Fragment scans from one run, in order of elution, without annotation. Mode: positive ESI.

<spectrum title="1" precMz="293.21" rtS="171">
<mz>107.0857 111.0806 121.1013 123.1169 135.0804 135.1167 153.0910 173.1320 257.1896 275.2003</mz>
<relInt>126 103 216 114 999 156 206 135 305 255</relInt>
</spectrum>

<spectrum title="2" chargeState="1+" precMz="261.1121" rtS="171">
<mz>141.0699 159.0803 169.0644 174.0675 186.0674 189.0907 201.0907 202.0939 219.1013 261.1110</mz>
<relInt>95 103 114 97 119 475 999 70 588 92</relInt>
</spectrum>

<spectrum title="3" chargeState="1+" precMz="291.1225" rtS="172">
<mz>159.0802 170.0724 171.0804 187.0750 189.0905 199.0745 216.0779 231.1013 249.1117 291.1235</mz>
<relInt>198 163 132 282 101 100 243 643 999 281</relInt>
</spectrum>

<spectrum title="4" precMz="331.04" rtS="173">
<mz>271.0232 299.0181 300.0224 315.0130 316.0207 331.0442</mz>
<relInt>150 999 93 64 522 556</relInt>
</spectrum>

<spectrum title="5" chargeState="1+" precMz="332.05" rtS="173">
<mz>271.0233 272.0267 299.0182 300.0219 316.0208 317.0242 332.0476</mz>
<relInt>185 48 999 356 536 185 203</relInt>
</spectrum>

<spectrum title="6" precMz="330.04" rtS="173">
<mz>271.0233 299.0182 315.0131 316.0208 330.0365</mz>
<relInt>148 999 209 510 144</relInt>
</spectrum>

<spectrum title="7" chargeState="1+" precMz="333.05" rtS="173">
<mz>125.0962 272.0269 273.0291 299.0182 300.0217 301.0241 317.0243 318.0264 333.0499</mz>
<relInt>79 175 41 86 999 279 536 166 151</relInt>
</spectrum>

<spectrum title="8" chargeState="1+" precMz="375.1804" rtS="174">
<mz>103.0543 107.0493 114.0914 131.0492 133.0649 135.0805 137.0597 151.0751 163.0753 167.0702</mz>
<relInt>51 66 83 141 50 72 999 70 300 371</relInt>
</spectrum>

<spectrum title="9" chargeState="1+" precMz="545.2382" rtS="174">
<mz>64.0546 111.0447 114.0916 137.0598 151.0754 163.0390 163.0756 167.0703 181.0861 263.1280</mz>
<relInt>129 47 50 437 297 366 63 91 999 67</relInt>
</spectrum>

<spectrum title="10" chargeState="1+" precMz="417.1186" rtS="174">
<mz>79.0218 131.0495 132.0573 133.0656 160.0520 161.0599 175.0759 192.0782 207.0288 367.0816</mz>
<relInt>145 239 625 150 430 999 139 633 297 329</relInt>
</spectrum>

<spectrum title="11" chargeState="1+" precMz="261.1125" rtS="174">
<mz>141.0699 159.0804 169.0647 170.0724 174.0676 186.0674 189.0910 201.0910 219.1015 261.1095</mz>
<relInt>90 97 92 61 81 151 436 999 585 107</relInt>
</spectrum>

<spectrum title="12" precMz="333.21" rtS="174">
<mz>63.9842 107.0859 213.1271 273.0296 285.1849 297.1844 299.0186 301.0240 302.0284 318.0265</mz>
<relInt>79 80 76 138 152 125 88 999 78 585</relInt>
</spectrum>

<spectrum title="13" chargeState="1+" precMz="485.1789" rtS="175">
<mz>65.0511 100.8527 114.0919 137.0597 152.1428 163.0383 167.0701 181.0861 228.1602 485.1768</mz>
<relInt>59 62 412 369 55 64 232 999 72 96</relInt>
</spectrum>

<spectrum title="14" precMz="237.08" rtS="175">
<mz>176.0465 178.0623 183.9124 191.0336 193.0494 204.0415 207.0286 209.0807 213.9225 222.0519</mz>
<relInt>481 252 95 353 386 418 405 110 160 999</relInt>
</spectrum>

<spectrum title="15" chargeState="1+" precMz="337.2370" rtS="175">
<mz>93.0702 95.0858 107.0857 121.1014 133.1011 135.0804 149.0960 161.1326 301.2154 319.2266</mz>
<relInt>131 137 124 205 138 999 117 141 244 209</relInt>
</spectrum>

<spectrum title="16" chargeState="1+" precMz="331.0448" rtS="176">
<mz>271.0233 299.0183 300.0234 315.0128 315.0859 316.0208 331.0441</mz>
<relInt>160 999 97 65 75 512 518</relInt>
</spectrum>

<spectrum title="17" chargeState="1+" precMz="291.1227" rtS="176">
<mz>159.0800 170.0724 171.0800 187.0752 189.0908 199.0754 216.0779 231.1013 249.1119 291.1233</mz>
<relInt>209 205 134 300 140 122 320 727 999 396</relInt>
</spectrum>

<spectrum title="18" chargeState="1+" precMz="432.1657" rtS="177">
<mz>114.0916 131.0493 161.0595 162.0673 167.0699 207.0288 209.0442 337.0706 338.0718 376.0001</mz>
<relInt>321 371 98 999 72 237 67 744 76 200</relInt>
</spectrum>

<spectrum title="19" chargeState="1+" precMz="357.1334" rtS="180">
<mz>131.0490 135.0438 137.0595 153.0181 161.0596</mz>
<relInt>144 100 999 81 76</relInt>
</spectrum>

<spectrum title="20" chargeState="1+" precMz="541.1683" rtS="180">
<mz>114.0915 139.8391 185.1066 379.1160 541.1672</mz>
<relInt>54 38 47 501 999</relInt>
</spectrum>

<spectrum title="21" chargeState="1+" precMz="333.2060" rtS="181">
<mz>95.0858 107.0857 125.0961 143.0854 145.1011 185.1322 229.1221 257.1532 269.1533 269.1893</mz>
<relInt>519 483 515 500 513 431 786 999 470 475</relInt>
</spectrum>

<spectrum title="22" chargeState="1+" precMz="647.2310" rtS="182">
<mz>95.0107 114.0915 141.0516 199.0576 202.0598 227.0527 245.0626 246.0854 395.1449 647.2299</mz>
<relInt>98 42 54 118 278 132 999 372 175 226</relInt>
</spectrum>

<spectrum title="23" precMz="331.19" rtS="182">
<mz>187.1114 215.1062 271.0229 285.1844 286.1876 299.0180 316.0205 331.1898</mz>
<relInt>258 61 66 999 81 405 205 109</relInt>
</spectrum>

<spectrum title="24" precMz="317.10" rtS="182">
<mz>215.1432 217.1219 269.0804 271.0966 299.0909 300.0937 317.0999</mz>
<relInt>68 224 344 73 999 85 42</relInt>
</spectrum>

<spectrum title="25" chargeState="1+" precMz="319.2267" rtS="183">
<mz>81.0704 95.0857 143.0854 157.1011 171.1158 185.1322 189.1274 197.1325 225.1639 243.1739</mz>
<relInt>374 331 598 342 411 895 384 443 403 999</relInt>
</spectrum>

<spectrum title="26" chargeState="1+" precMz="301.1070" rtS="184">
<mz>62.0191 137.0594 149.0596 151.0387 177.0543 181.0642 209.0592 241.0847 269.0804 273.1118</mz>
<relInt>84 100 567 280 999 75 67 105 307 124</relInt>
</spectrum>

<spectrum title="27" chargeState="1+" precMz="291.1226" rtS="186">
<mz>159.0804 170.0726 171.0801 187.0753 189.0911 204.0781 216.0779 231.1013 249.1119 291.1227</mz>
<relInt>188 188 138 246 139 107 257 679 999 338</relInt>
</spectrum>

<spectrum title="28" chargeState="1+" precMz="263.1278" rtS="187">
<mz>128.0623 143.0854 171.0803 175.0752 176.0781 177.0908 203.1068</mz>
<relInt>42 378 506 999 80 121 152</relInt>
</spectrum>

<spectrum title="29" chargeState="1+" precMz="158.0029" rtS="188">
<mz>55.9351 78.9975 97.0079 106.9922 115.9643 125.0026 128.9508 135.9453 146.9613</mz>
<relInt>206 201 310 945 100 999 248 124 70</relInt>
</spectrum>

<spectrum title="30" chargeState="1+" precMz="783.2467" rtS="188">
<mz>107.0495 153.0179 167.0702 181.0861 193.0857 217.0851 439.1347</mz>
<relInt>167 999 663 223 97 88 94</relInt>
</spectrum>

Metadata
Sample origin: Euphorbiaceae
Mass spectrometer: Q-Exactive Plus
Preparation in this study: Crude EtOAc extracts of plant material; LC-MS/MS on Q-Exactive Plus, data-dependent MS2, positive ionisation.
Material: plant crude extract
Extract: ethyl acetate
Method: Q-Exactive Plus, ddMS2, positive mode
Setting: New Caledonia
Data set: New Caledonian Euphorbiaceae part2
Accession: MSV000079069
